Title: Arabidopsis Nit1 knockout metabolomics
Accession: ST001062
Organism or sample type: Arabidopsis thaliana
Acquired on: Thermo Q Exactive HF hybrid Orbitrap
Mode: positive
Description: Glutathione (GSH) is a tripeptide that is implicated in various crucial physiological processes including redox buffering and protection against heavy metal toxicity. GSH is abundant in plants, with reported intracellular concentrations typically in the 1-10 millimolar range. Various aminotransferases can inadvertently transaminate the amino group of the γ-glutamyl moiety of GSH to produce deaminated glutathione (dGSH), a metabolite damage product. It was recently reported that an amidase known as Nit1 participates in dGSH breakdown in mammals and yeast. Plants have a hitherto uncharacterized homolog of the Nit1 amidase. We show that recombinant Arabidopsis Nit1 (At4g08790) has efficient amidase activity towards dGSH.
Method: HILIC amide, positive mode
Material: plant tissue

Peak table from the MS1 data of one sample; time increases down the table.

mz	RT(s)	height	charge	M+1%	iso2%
540.245	269	3.7e6	1	30	6
219.102	269	1.3e6	1	14	-
702.471	269	6.5e5	1	45	-
126.055	270	1.2e6	1	6	-
130.159	270	3.2e6	-	-	-
144.066	270	2.9e6	1	6	-
318.301	270	7.7e5	1	17	-
323.258	270	7.3e5	1	22	-
74.097	271	8.7e5	-	-	-
700.456	271	6.3e5	1	57	-
118.065	271	1.9e6	-	-	-
61.040	273	1.1e6	-	-	-
130.159	273	3.2e6	1	10	-
61.040	274	1.2e6	-	-	-
166.073	274	1.1e6	1	8	-
538.229	274	8.5e5	1	29	-
296.135	275	3.0e6	1	13	2
674.440	275	1.8e6	1	40	-
167.093	276	7.1e5	-	-	-
371.218	277	2.1e6	1	18	-
317.064	277	2.8e6	-	-	-
672.425	277	1.7e6	1	36	-
409.174	277	1.6e6	1	19	6
162.055	277	1.4e6	1	8	-
650.440	277	1.1e6	1	37	10
267.144	277	1.0e6	1	14	-
284.171	277	9.2e5	1	11	-
393.200	277	7.6e5	1	21	-
740.523	277	6.2e5	1	36	19
362.064	277	6.1e5	1	14	-
124.039	278	1.0e6	-	-	-
738.508	278	7.0e5	1	54	-
305.100	278	3.1e6	1	12	8
289.126	279	2.9e6	1	14	-
210.061	279	1.8e6	1	8	-
716.523	279	9.3e5	1	40	15
215.016	279	7.4e5	-	-	-
144.982	279	3.6e6	-	-	-
233.059	279	1.4e6	1	6	-
714.508	279	1.1e6	1	41	-
326.087	279	7.5e5	1	22	-
438.063	280	4.9e6	1	23	11
422.089	280	3.1e6	1	25	-
319.080	280	2.8e6	1	13	6
275.053	280	2.7e6	1	10	-
341.064	280	2.5e6	1	14	7
259.079	280	2.3e6	1	8	-
156.113	280	2.0e6	-	-	-
543.315	280	2.0e6	1	26	-
559.289	280	1.7e6	1	27	-
325.090	280	1.6e6	-	-	-
303.106	280	1.6e6	1	11	-
148.061	280	1.6e6	-	-	-
84.045	280	1.4e6	-	-	-
561.174	280	1.4e6	1	26	10
92.037	280	1.3e6	-	-	-
298.150	280	1.3e6	1	12	-
379.096	280	1.2e6	1	21	-
425.121	280	1.1e6	1	24	-
217.069	280	1.0e6	-	-	-
320.134	280	1.0e6	1	13	-
116.071	280	9.8e5	-	-	-
147.077	280	8.9e5	-	-	-
526.263	280	8.4e5	1	26	-
542.236	280	8.3e5	1	38	-
226.084	280	8.2e5	-	-	-
210.110	280	8.0e5	-	-	-
409.148	280	7.3e5	1	19	-
373.184	280	7.1e5	1	15	-
558.191	280	6.7e5	1	26	-
308.132	280	6.6e5	1	19	-
389.158	280	5.9e5	1	20	-
118.086	280	5.8e5	-	-	-
254.124	280	9.4e5	-	-	-
163.133	282	2.2e6	-	-	-
114.066	282	1.2e6	-	-	-
132.066	282	7.5e5	-	-	-
214.102	282	5.9e5	-	-	-
540.245	282	3.4e6	1	32	-
130.159	282	2.4e6	-	-	-
219.102	282	1.1e6	-	-	-
118.082	283	5.6e6	1	5	-
234.160	283	1.7e6	-	-	-
116.079	283	1.2e6	-	-	-
105.111	283	1.2e6	-	-	-
304.206	283	9.7e5	-	-	-
106.050	283	8.8e5	-	-	-
155.041	283	8.2e5	-	-	-
115.552	283	6.8e5	-	-	-
118.648	283	6.6e5	-	-	-
408.052	284	3.0e6	1	16	-
392.078	285	1.4e6	1	16	-
214.101	285	7.2e5	-	-	-
74.097	285	7.1e5	-	-	-
88.076	285	3.7e6	-	-	-
136.062	285	3.4e6	-	-	-
111.092	285	1.1e6	-	-	-
650.440	285	8.4e5	1	27	-
674.440	285	8.2e5	-	-	-
672.424	285	8.0e5	1	31	-
